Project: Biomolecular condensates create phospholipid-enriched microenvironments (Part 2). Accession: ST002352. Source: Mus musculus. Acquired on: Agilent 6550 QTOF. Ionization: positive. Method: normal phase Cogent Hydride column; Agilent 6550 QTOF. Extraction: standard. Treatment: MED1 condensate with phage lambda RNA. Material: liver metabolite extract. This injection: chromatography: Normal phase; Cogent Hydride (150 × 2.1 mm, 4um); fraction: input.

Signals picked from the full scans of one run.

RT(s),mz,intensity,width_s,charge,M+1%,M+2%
636,321.1,2.4e4,7,-,-,-
636,316.1,2.3e4,6,-,-,-
637,249.1,3.2e4,9,-,-,-
637,351.2,3.1e4,15,-,-,-
637,173.1,3.0e4,13,-,-,-
637,60.0,2.5e4,7,-,-,-
653,242.3,3.0e4,7,-,-,-
669,130.2,3.2e4,5,-,-,-
671,173.0,3.1e4,5,-,-,-
675,268.2,2.5e4,4,-,-,-
677,191.1,3.2e4,6,-,-,-
677,173.1,3.1e4,27,-,-,-
677,263.1,3.1e4,4,-,-,-
678,426.0,2.8e4,5,-,-,-
682,145.1,3.3e4,10,-,-,-
683,159.1,3.3e4,24,-,-,-
683,269.2,2.2e4,5,-,-,-
686,265.0,2.6e4,4,-,-,-
687,302.2,2.4e4,4,-,-,-
689,224.1,2.7e4,15,-,-,-
689,238.2,2.0e4,4,-,-,-
690,338.3,2.3e4,4,-,-,-
691,101.1,1.8e4,4,-,-,-
692,366.2,3.0e4,4,-,-,-
693,166.1,3.3e4,6,-,-,-
693,254.2,2.4e4,7,-,-,-
693,224.2,2.1e4,8,-,-,-
694,196.1,3.2e4,10,-,-,-
694,252.2,1.8e4,6,-,-,-
695,202.1,2.7e4,5,-,-,-
695,232.1,2.5e4,5,-,-,-
695,153.1,1.8e4,4,-,-,-
697,210.2,2.8e4,6,-,-,-
697,169.1,2.1e4,5,-,-,-
698,720.1,2.7e4,7,-,-,-
705,257.9,1.7e4,4,-,-,-
707,198.2,2.8e4,24,-,-,-
707,739.2,1.9e4,5,-,-,-
708,681.2,1.8e4,6,-,-,-
709,155.2,2.0e4,4,-,-,-
709,317.1,1.7e4,63,-,-,-
711,274.2,1.5e4,7,-,-,-
713,150.1,2.3e4,4,-,-,-
714,905.1,1.3e4,5,-,-,-
714,357.3,1.1e4,8,-,-,-
716,168.1,2.8e4,8,-,-,-
718,921.2,2.9e4,36,-,-,-
718,309.0,2.8e4,100,-,-,-
719,297.1,1.4e4,5,-,-,-
720,473.3,2.3e4,68,-,-,-
720,385.3,1.2e4,10,-,-,-
722,60.0,1.7e4,36,-,-,-
723,132.1,1.4e4,5,-,-,-
730,165.1,1.5e4,5,-,-,-
732,915.2,2.6e4,42,-,-,-
739,304.2,3.5e4,10,-,-,-
745,901.2,2.4e4,39,-,-,-
748,222.1,1.6e4,30,-,-,-
751,695.4,2.4e4,100,-,-,-
754,785.2,1.7e4,5,-,-,-
755,235.1,1.9e4,5,-,-,-
757,744.1,1.6e4,5,-,-,-
761,248.2,1.8e4,10,-,-,-
761,124.1,1.4e4,8,-,-,-
768,60.0,1.5e4,22,-,-,-
773,915.2,1.8e4,28,-,-,-
784,901.2,2.7e4,89,-,-,-
803,332.2,2.7e4,5,-,-,-
810,329.1,2.8e4,87,-,-,-
811,159.1,2.1e4,40,-,-,-
818,276.1,2.7e4,6,-,-,-
837,426.1,2.3e4,4,-,-,-
844,321.1,2.7e4,169,-,-,-
848,233.1,2.9e4,188,-,-,-
853,159.1,2.2e4,27,-,-,-
920,104.1,2.7e4,6,-,-,-
928,233.1,2.4e4,17,-,-,-
930,321.1,2.4e4,41,-,-,-
977,321.1,2.4e4,14,-,-,-
989,119.1,2.9e4,14,-,-,-
1003,321.1,2.5e4,22,-,-,-
1003,143.1,2.4e4,13,-,-,-
1038,321.1,2.3e4,12,-,-,-
1127,249.1,1.4e4,26,-,-,-
1132,629.2,2.1e4,60,-,-,-
1150,651.1,1.6e4,32,-,-,-
1150,922.0,1.1e4,16,-,-,-
1151,359.0,2.2e4,41,-,-,-
1153,368.1,1.5e4,79,-,-,-
1153,695.4,1.1e4,25,-,-,-
1160,105.0,2.6e4,49,-,-,-
1161,64.0,2.9e4,58,-,-,-
1182,206.1,1.6e4,13,-,-,-
1188,236.1,1.0e4,15,-,-,-
1190,922.0,1.1e4,25,-,-,-
1190,350.2,9.8e3,9,-,-,-
1219,249.1,1.4e4,67,-,-,-
1245,371.1,2.0e4,164,-,-,-
1245,222.1,1.4e4,115,-,-,-
1309,317.1,3.4e4,10,-,-,-
